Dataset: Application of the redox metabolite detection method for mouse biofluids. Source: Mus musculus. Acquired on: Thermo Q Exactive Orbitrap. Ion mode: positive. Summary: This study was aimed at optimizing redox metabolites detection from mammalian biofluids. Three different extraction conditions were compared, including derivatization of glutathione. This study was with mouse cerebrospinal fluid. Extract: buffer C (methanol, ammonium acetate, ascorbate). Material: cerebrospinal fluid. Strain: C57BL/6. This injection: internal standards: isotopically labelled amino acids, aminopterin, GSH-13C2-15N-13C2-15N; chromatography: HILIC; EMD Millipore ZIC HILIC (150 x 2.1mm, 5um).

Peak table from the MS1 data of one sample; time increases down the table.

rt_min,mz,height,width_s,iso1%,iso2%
11.47,550.217,1.8e4,15,-,-
11.47,178.122,1.7e4,11,-,-
11.50,98.984,4.3e4,42,-,-
11.50,96.957,2.7e4,20,-,-
11.50,200.164,2.6e4,90,-,-
11.50,193.122,2.4e4,26,-,-
11.50,332.005,2.4e4,55,-,-
11.50,215.164,2.2e4,55,-,-
11.50,142.086,2.1e4,13,-,-
11.50,122.006,2.0e4,20,-,-
11.50,214.180,1.8e4,11,-,-
11.50,760.218,1.7e4,15,-,-
11.54,464.143,3.0e4,94,-,-
11.54,485.012,2.3e4,13,-,-
11.54,278.268,2.0e4,24,-,-
11.54,121.040,2.0e4,28,-,-
11.54,188.129,1.9e4,9,-,-
11.54,415.042,1.7e4,15,-,-
11.54,247.226,1.6e4,11,-,-
11.54,145.122,1.6e4,13,-,-
11.58,215.973,3.5e4,13,-,-
11.58,172.922,2.8e4,18,-,-
11.58,405.299,2.1e4,20,-,-
11.58,196.133,1.9e4,13,-,-
11.58,386.952,1.9e4,9,-,-
11.58,166.064,1.7e4,15,-,-
11.58,166.046,1.7e4,11,-,-
11.61,211.002,5.5e4,15,-,-
11.61,364.098,3.1e4,13,-,-
11.61,196.941,2.9e4,22,-,-
11.61,230.916,2.5e4,20,-,-
11.61,388.967,2.3e4,9,-,-
11.61,87.044,2.2e4,13,-,-
11.61,213.185,2.1e4,18,-,-
11.61,268.913,2.0e4,11,-,-
11.61,220.199,1.5e4,9,-,-
11.65,232.984,7.0e4,20,-,-
11.65,195.025,6.7e4,18,-,-
11.65,193.008,6.4e4,20,-,-
11.65,281.953,6.0e4,13,-,-
11.65,268.925,4.9e4,13,-,-
11.65,366.985,4.7e4,13,-,-
11.65,191.958,3.9e4,15,-,-
11.65,358.981,2.7e4,26,-,-
11.65,380.902,2.7e4,11,-,-
11.65,190.050,2.6e4,81,-,-
11.65,358.920,2.5e4,9,-,-
11.65,287.957,2.2e4,11,-,-
11.65,172.097,2.1e4,22,-,-
11.65,196.105,2.1e4,11,-,-
11.65,191.128,1.9e4,9,-,-
11.65,573.490,1.6e4,18,-,-
11.65,200.173,1.6e4,22,-,-
11.65,152.071,1.5e4,9,-,-
11.65,116.071,1.5e4,13,-,-
11.69,134.966,4.4e4,20,-,-
11.69,252.029,4.0e4,13,-,-
11.69,352.903,3.9e4,11,-,-
11.69,307.076,3.8e4,13,-,-
11.69,445.119,3.1e4,116,-,-
11.69,164.136,2.9e4,15,-,-
11.69,291.019,2.9e4,9,-,-
11.69,303.935,2.5e4,11,-,-
11.69,219.004,2.3e4,11,-,-
11.69,374.885,2.2e4,9,-,-
11.69,265.975,1.8e4,9,-,-
11.69,120.065,1.8e4,9,-,-
11.69,99.055,1.6e4,9,-,-
11.72,366.066,7.6e4,18,-,-
11.72,217.007,6.4e4,20,-,-
11.72,269.037,4.3e4,15,-,-
11.72,190.924,3.4e4,18,-,-
11.72,231.950,3.3e4,20,-,-
11.72,150.931,2.7e4,15,-,-
11.72,102.091,2.7e4,145,-,-
11.72,122.060,2.5e4,35,-,-
11.72,175.144,2.1e4,15,-,-
11.72,276.155,2.0e4,9,-,-
11.72,144.102,1.6e4,9,-,-
11.72,118.086,1.4e4,9,-,-
11.76,98.984,4.0e4,24,-,-
11.76,388.048,3.5e4,37,-,-
11.76,229.235,3.5e4,267,-,-
11.76,409.183,2.6e4,15,-,-
11.76,221.149,2.4e4,9,-,-
11.76,125.038,2.2e4,9,-,-
11.76,157.086,2.2e4,94,-,-
11.76,312.167,1.9e4,31,-,-
11.76,304.161,1.8e4,9,-,-
11.76,247.226,1.6e4,18,-,-
11.76,620.435,1.5e4,13,-,-
11.76,235.154,1.4e4,15,-,-
11.80,310.086,5.2e4,11,-,-
11.80,613.158,5.0e4,13,-,-
11.80,276.897,3.8e4,11,-,-
11.80,184.949,3.8e4,15,-,-
11.80,374.957,3.1e4,22,-,-
11.80,289.925,2.9e4,9,-,-
11.80,663.128,2.3e4,9,-,-
11.80,535.264,2.0e4,15,-,-
11.80,476.198,1.8e4,9,-,-
11.80,327.252,1.8e4,9,-,-
11.83,641.148,8.4e4,15,-,-
11.83,239.922,4.0e4,20,-,-
11.83,183.965,3.5e4,18,-,-
11.83,438.378,2.4e4,13,-,-
11.83,240.142,2.3e4,46,-,-
11.83,415.042,2.2e4,11,-,-
11.83,129.091,2.0e4,18,-,-
11.83,138.091,2.0e4,22,-,-
11.83,280.162,1.9e4,53,-,-
11.83,166.916,1.8e4,9,-,-
11.83,173.165,1.7e4,18,-,-
11.83,686.199,1.6e4,15,-,-
11.83,166.064,1.5e4,9,-,-
11.87,180.087,6.8e4,57,-,-
11.87,218.975,4.9e4,18,-,-
11.87,240.956,4.5e4,18,-,-
11.87,382.836,4.0e4,9,-,-
11.87,136.062,2.4e4,13,-,-
11.87,251.070,2.4e4,11,-,-
11.87,111.055,2.3e4,48,-,-
11.87,278.861,2.3e4,11,-,-
11.87,169.086,2.2e4,39,-,-
11.87,87.044,2.0e4,11,-,-
11.87,182.024,2.0e4,13,-,-
11.87,539.163,2.0e4,24,-,-
11.87,221.008,1.9e4,9,-,-
11.87,84.044,1.9e4,20,-,-
11.87,137.025,1.6e4,18,-,-
11.87,155.081,1.5e4,9,-,-
11.91,260.001,5.9e4,18,-,-
11.91,284.869,5.2e4,15,-,-
11.91,224.979,4.4e4,18,-,-
11.91,244.023,4.3e4,15,-,-
11.91,236.985,4.0e4,15,-,-
11.91,180.894,3.7e4,22,-,-
11.91,202.997,3.3e4,11,-,-
11.91,238.888,3.1e4,15,-,-
11.91,251.046,2.7e4,37,-,-
11.91,223.945,2.6e4,13,-,-
11.91,760.217,2.3e4,11,-,-
11.91,151.075,1.7e4,11,-,-
11.94,280.104,2.9e4,118,-,-
11.94,364.098,2.7e4,15,-,-
11.94,189.148,2.2e4,9,-,-
11.94,154.086,1.9e4,9,-,-
11.94,306.851,1.7e4,11,-,-
11.98,389.032,6.5e4,20,-,-
11.98,204.913,5.8e4,18,-,-
11.98,198.896,2.9e4,13,-,-
11.98,185.117,2.8e4,24,-,-
11.98,217.107,2.8e4,57,-,-
11.98,348.055,2.6e4,15,-,-
11.98,175.112,2.6e4,66,-,-
11.98,168.138,2.4e4,11,-,-
11.98,576.409,2.2e4,61,-,-
11.98,246.001,2.0e4,11,-,-
11.98,222.911,1.8e4,13,-,-
11.98,350.326,1.7e4,11,-,-
11.98,550.217,1.6e4,15,-,-
11.98,99.055,1.5e4,13,-,-
12.02,203.150,6.5e4,22,-,-
12.02,406.059,2.9e4,26,-,-
12.02,252.123,2.2e4,44,-,-
12.02,120.065,2.2e4,20,-,-
12.02,203.007,1.7e4,20,-,-
12.02,276.990,1.5e4,9,-,-
12.02,488.357,1.5e4,11,-,-
12.05,274.040,3.0e4,18,-,-
12.05,268.190,2.8e4,99,-,-
12.05,180.044,2.1e4,15,-,-
12.05,156.987,1.9e4,22,-,-
12.05,172.097,1.9e4,15,-,-
12.05,493.348,1.8e4,9,-,-
12.05,329.058,1.8e4,9,-,-
12.09,236.998,8.2e4,31,-,-
12.09,297.056,5.2e4,20,-,-
12.09,278.011,5.0e4,15,-,-
12.09,215.016,4.5e4,20,-,-
12.09,256.030,4.3e4,15,-,-
12.09,307.076,3.8e4,15,-,-
12.09,125.038,2.9e4,15,-,-
12.09,226.097,2.7e4,55,-,-
12.09,109.101,2.5e4,94,-,-
12.09,213.185,2.5e4,18,-,-
12.09,191.128,1.7e4,9,-,-
12.09,175.131,1.7e4,11,-,-
12.09,129.066,1.5e4,9,-,-
12.13,98.984,3.7e4,33,-,-
12.13,299.993,2.8e4,13,-,-
12.13,193.122,2.5e4,72,-,-
12.13,90.091,2.3e4,22,-,-
12.13,293.989,2.2e4,11,-,-
12.13,237.169,2.2e4,33,-,-
12.13,118.086,1.9e4,15,-,-
12.13,448.349,1.8e4,18,-,-
12.16,185.154,2.8e4,31,-,-
12.16,492.404,2.7e4,20,-,-
12.16,252.159,2.1e4,28,-,-
